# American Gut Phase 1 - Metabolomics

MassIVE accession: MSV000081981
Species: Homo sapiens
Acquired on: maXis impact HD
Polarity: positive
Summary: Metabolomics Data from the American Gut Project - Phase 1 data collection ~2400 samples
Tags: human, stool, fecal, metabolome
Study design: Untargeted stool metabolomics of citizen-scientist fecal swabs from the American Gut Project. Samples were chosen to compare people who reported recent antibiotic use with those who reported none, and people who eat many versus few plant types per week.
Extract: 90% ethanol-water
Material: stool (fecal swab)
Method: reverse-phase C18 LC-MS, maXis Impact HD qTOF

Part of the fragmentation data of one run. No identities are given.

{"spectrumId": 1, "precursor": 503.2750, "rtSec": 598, "ions": [[503.2803, 1.000], [458.2772, 0.190], [501.3829, 0.093], [501.3334, 0.080], [501.4834, 0.068], [333.3336, 0.066], [89.0592, 0.050], [500.4424, 0.047], [216.0914, 0.039], [399.1560, 0.037]]}

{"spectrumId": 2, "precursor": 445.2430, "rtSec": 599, "ions": [[445.2380, 1.000], [443.3269, 0.323], [443.2848, 0.171], [171.1139, 0.155], [400.2384, 0.136], [140.0457, 0.114], [97.1019, 0.104], [255.1036, 0.101], [399.2355, 0.098], [409.3054, 0.085]]}

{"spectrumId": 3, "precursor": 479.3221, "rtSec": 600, "ions": [[479.3255, 1.000], [98.9810, 0.417], [124.9349, 0.178], [311.1313, 0.172], [338.0959, 0.139], [446.1829, 0.107], [176.1359, 0.097], [473.2956, 0.087], [476.2846, 0.087], [207.0481, 0.084]]}

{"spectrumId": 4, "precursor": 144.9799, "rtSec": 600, "ions": [[121.9653, 1.000], [131.9614, 0.533], [144.9800, 0.319], [124.0487, 0.036]]}

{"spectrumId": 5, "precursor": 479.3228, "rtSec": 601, "ions": [[479.3215, 1.000], [98.9824, 0.472], [477.4612, 0.079], [311.1273, 0.077], [460.2856, 0.077], [201.0743, 0.061], [312.1390, 0.060], [397.0052, 0.060], [437.3551, 0.060], [311.1722, 0.052]]}

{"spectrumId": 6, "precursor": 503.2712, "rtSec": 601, "ions": [[457.2779, 1.000], [253.1979, 0.617], [501.3827, 0.605], [501.3455, 0.494], [448.1188, 0.407], [476.2934, 0.395], [379.2086, 0.370], [500.4839, 0.333], [153.1267, 0.309], [229.1930, 0.309]]}

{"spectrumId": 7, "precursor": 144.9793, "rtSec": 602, "ions": [[121.9651, 1.000], [131.9607, 0.280], [103.9566, 0.063], [132.9610, 0.063], [123.9644, 0.041]]}

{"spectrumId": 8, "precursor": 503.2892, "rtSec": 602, "ions": [[503.2830, 1.000], [501.3364, 0.285], [457.2738, 0.103], [500.3570, 0.093], [149.1293, 0.069], [411.2492, 0.067], [415.2123, 0.065], [255.2059, 0.062], [205.1138, 0.057], [142.1594, 0.053]]}

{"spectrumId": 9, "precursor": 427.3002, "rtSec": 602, "ions": [[427.3010, 1.000], [165.0974, 0.181], [251.1289, 0.086], [164.0892, 0.078], [81.0710, 0.076], [257.2343, 0.076], [160.1308, 0.073], [190.0949, 0.065], [256.2660, 0.065], [204.1118, 0.062]]}

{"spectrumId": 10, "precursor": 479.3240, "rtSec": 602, "ions": [[479.3250, 1.000], [98.9805, 0.090], [436.3656, 0.083], [477.3209, 0.065], [124.9367, 0.062], [203.1277, 0.055], [89.0592, 0.052], [268.1830, 0.050], [415.2431, 0.050], [459.2750, 0.045]]}

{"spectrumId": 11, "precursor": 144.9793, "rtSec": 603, "ions": [[121.9637, 1.000], [131.9586, 0.161], [144.9813, 0.157], [122.9706, 0.054], [132.9641, 0.038]]}

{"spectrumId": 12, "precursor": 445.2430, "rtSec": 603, "ions": [[445.2382, 1.000], [443.3288, 0.216], [443.2481, 0.121], [399.2385, 0.119], [320.9547, 0.091], [123.8557, 0.075], [275.1531, 0.056], [439.2391, 0.056], [359.0274, 0.054], [382.2894, 0.054]]}

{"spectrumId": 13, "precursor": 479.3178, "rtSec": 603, "ions": [[479.3228, 1.000], [98.9828, 0.129], [311.1322, 0.056], [111.1185, 0.034], [435.3489, 0.030], [476.2583, 0.029], [229.2350, 0.028], [283.1809, 0.028], [282.2279, 0.027], [431.3686, 0.027]]}

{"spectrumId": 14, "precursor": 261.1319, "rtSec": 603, "ions": [[261.1303, 1.000], [232.0716, 0.063]]}

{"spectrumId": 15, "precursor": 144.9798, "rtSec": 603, "ions": [[121.9648, 1.000], [131.9597, 0.449], [144.9814, 0.337], [121.9300, 0.052], [134.1524, 0.048], [122.9643, 0.030]]}

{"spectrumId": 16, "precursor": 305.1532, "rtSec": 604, "ions": [[305.1569, 1.000], [303.1789, 0.092], [303.1472, 0.089], [80.0520, 0.078], [218.9103, 0.068]]}

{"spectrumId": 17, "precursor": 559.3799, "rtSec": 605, "ions": [[559.3831, 1.000], [515.3291, 0.134], [124.0863, 0.080], [557.3738, 0.076], [115.0727, 0.074], [193.1229, 0.065], [557.5374, 0.063], [556.4181, 0.053], [87.0404, 0.048], [81.0680, 0.046]]}

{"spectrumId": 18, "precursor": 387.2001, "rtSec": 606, "ions": [[387.1960, 1.000], [385.2567, 0.482], [87.0420, 0.080], [80.9444, 0.071], [347.0678, 0.064], [223.0792, 0.059], [343.1920, 0.056], [371.2240, 0.056], [379.8584, 0.056], [368.3868, 0.052]]}

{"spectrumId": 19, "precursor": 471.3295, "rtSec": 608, "ions": [[471.3270, 1.000], [468.4237, 0.079], [82.0723, 0.055], [230.2478, 0.050], [468.4629, 0.050], [424.3454, 0.046], [408.2360, 0.043], [211.0539, 0.041], [357.3144, 0.038], [469.3701, 0.038]]}

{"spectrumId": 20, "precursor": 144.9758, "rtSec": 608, "ions": [[121.9643, 1.000], [131.9614, 0.292], [123.9657, 0.043]]}

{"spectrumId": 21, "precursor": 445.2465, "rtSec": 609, "ions": [[445.2406, 1.000], [443.3012, 0.260], [443.3373, 0.202], [124.1006, 0.077], [107.0820, 0.069], [399.2441, 0.069], [400.2294, 0.067], [133.0990, 0.062], [373.2096, 0.058], [87.0426, 0.054]]}

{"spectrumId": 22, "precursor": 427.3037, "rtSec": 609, "ions": [[427.3000, 1.000], [168.0790, 0.100], [205.1231, 0.071], [425.3577, 0.068], [175.0725, 0.061], [90.9759, 0.059], [201.0218, 0.056], [163.0931, 0.051], [407.2017, 0.051], [399.2670, 0.049]]}

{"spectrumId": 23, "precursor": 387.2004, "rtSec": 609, "ions": [[387.2002, 1.000], [385.2548, 0.323], [385.2932, 0.177], [341.1980, 0.084], [371.2275, 0.081], [185.1370, 0.067], [358.1654, 0.045], [143.1157, 0.041], [284.1572, 0.040], [343.1936, 0.040]]}

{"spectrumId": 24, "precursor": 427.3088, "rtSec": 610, "ions": [[427.3051, 1.000], [155.0547, 0.063], [273.2237, 0.061], [263.2344, 0.055], [260.0226, 0.050], [355.2744, 0.046], [196.1252, 0.042], [234.0117, 0.042], [386.9959, 0.042], [166.0934, 0.036]]}

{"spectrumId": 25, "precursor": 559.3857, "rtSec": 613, "ions": [[559.3794, 1.000], [515.3208, 0.109], [556.4193, 0.094], [457.2762, 0.076], [145.0870, 0.070], [124.0954, 0.067], [133.0846, 0.065], [87.0455, 0.059], [139.0681, 0.059], [317.2502, 0.057]]}

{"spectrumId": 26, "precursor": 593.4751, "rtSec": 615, "ions": [[593.4775, 1.000], [311.2946, 0.047], [591.3563, 0.027], [591.9575, 0.014], [397.4474, 0.013], [83.0898, 0.013], [312.3076, 0.012], [546.3508, 0.011], [590.3362, 0.011], [310.2985, 0.010]]}

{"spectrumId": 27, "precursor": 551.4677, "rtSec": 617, "ions": [[551.4650, 1.000], [123.1166, 0.097], [89.0601, 0.086], [549.2598, 0.086], [548.5883, 0.084], [525.3016, 0.081], [534.5350, 0.079], [160.1099, 0.076], [180.1591, 0.068], [264.2742, 0.068]]}

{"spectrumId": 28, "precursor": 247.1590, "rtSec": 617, "ions": [[124.0860, 1.000], [125.0906, 0.176], [206.1381, 0.151], [83.0613, 0.099], [207.1442, 0.074], [166.1105, 0.069], [148.1076, 0.066], [163.1012, 0.063], [137.1255, 0.055]]}

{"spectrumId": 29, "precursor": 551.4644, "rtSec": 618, "ions": [[551.4622, 1.000], [548.5491, 0.068], [265.1393, 0.056], [536.5482, 0.052], [465.2924, 0.050], [84.0794, 0.049], [549.2593, 0.049], [142.1228, 0.045], [503.2924, 0.045], [460.3511, 0.043]]}

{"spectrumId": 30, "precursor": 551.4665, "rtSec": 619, "ions": [[551.4614, 1.000], [183.2065, 0.062], [548.5146, 0.044], [177.0936, 0.042], [327.1950, 0.041], [549.3009, 0.041], [549.3914, 0.039], [548.8263, 0.036], [143.0819, 0.034], [298.2495, 0.033]]}

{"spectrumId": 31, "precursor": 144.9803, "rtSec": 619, "ions": [[121.9641, 1.000], [131.9612, 0.357], [144.9798, 0.323]]}

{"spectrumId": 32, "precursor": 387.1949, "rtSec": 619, "ions": [[387.1973, 1.000], [385.2537, 0.493], [385.2927, 0.207], [341.1942, 0.140], [384.2718, 0.053], [191.1068, 0.051], [371.2032, 0.051]]}

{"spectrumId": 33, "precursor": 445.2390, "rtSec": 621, "ions": [[445.2361, 1.000], [443.3414, 0.327], [443.2961, 0.181], [399.2390, 0.177], [400.2468, 0.068], [95.0873, 0.065], [212.0840, 0.057], [307.2950, 0.046], [389.1823, 0.044], [359.0257, 0.041]]}

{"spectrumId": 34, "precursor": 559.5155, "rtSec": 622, "ions": [[556.4335, 1.000], [515.3198, 0.886], [557.3618, 0.571], [149.1380, 0.557], [281.2463, 0.557], [399.2357, 0.557], [232.1121, 0.514], [97.0638, 0.457], [263.2078, 0.443], [556.8828, 0.443]]}

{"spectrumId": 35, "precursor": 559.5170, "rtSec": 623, "ions": [[559.5188, 1.000], [515.3265, 0.063], [457.2752, 0.058], [557.3986, 0.045], [265.2482, 0.044], [432.1561, 0.038], [477.4418, 0.030], [557.5300, 0.030], [85.1030, 0.029], [101.0588, 0.029]]}

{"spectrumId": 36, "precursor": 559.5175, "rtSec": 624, "ions": [[559.5174, 1.000], [457.2785, 0.041], [87.0418, 0.036], [265.2548, 0.024], [557.3739, 0.020], [263.2318, 0.018], [513.9793, 0.017], [556.3610, 0.016], [515.3298, 0.016], [473.2685, 0.015]]}

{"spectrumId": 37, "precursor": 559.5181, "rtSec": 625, "ions": [[559.5182, 1.000], [515.3183, 0.016], [557.4865, 0.012], [263.2321, 0.011], [462.3385, 0.009], [557.3635, 0.008], [179.1831, 0.008], [134.0298, 0.007], [283.2558, 0.007], [448.9761, 0.007]]}

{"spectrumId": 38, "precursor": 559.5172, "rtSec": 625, "ions": [[559.5175, 1.000], [87.0409, 0.013], [515.3220, 0.013], [263.2369, 0.008], [457.2699, 0.008], [556.3699, 0.007], [97.1002, 0.007], [175.9312, 0.007], [283.2746, 0.006], [557.4135, 0.006]]}

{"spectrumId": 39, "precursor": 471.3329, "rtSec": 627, "ions": [[471.3278, 1.000], [469.2325, 0.072], [406.1719, 0.068], [87.0456, 0.064], [235.0313, 0.059], [428.2732, 0.059], [427.2632, 0.055], [402.9745, 0.051], [386.0349, 0.049], [413.0836, 0.049]]}

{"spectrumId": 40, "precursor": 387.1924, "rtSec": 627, "ions": [[385.2542, 1.000], [341.1860, 0.790], [385.2826, 0.504], [283.1649, 0.278], [80.9450, 0.271], [385.1929, 0.195], [185.1326, 0.165], [343.1953, 0.165], [351.3911, 0.165], [347.2368, 0.150]]}

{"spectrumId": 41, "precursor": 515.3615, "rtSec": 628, "ions": [[315.2421, 1.000], [512.5140, 1.000], [471.3282, 0.583], [499.2237, 0.533], [469.3122, 0.483], [89.0597, 0.383], [513.3542, 0.383], [203.9466, 0.367], [205.1985, 0.367], [314.6957, 0.367]]}

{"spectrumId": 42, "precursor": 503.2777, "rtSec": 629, "ions": [[503.2814, 1.000], [501.3456, 0.103], [301.1949, 0.048], [457.2718, 0.041], [407.9320, 0.039], [501.7357, 0.035], [437.2447, 0.033], [233.1711, 0.029], [316.1912, 0.029], [365.0258, 0.028]]}

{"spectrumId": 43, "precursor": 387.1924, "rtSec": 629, "ions": [[385.2544, 1.000], [341.1937, 0.674], [385.1634, 0.371], [304.9716, 0.296], [297.3088, 0.230], [327.2141, 0.178], [342.1950, 0.178], [283.1486, 0.163], [134.0869, 0.148], [169.8136, 0.148]]}

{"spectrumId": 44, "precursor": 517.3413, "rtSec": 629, "ions": [[515.3562, 1.000], [517.3356, 0.100], [479.3372, 0.050], [471.1635, 0.035], [149.0828, 0.033], [411.2632, 0.031], [443.2322, 0.031], [469.3226, 0.031], [269.2368, 0.026], [87.0555, 0.025]]}

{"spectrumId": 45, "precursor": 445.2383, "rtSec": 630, "ions": [[445.2414, 1.000], [443.3312, 0.283], [443.2928, 0.235], [399.2199, 0.106], [341.1980, 0.060], [443.2582, 0.060], [289.0359, 0.048], [218.9241, 0.031], [342.2050, 0.031], [235.0037, 0.030]]}
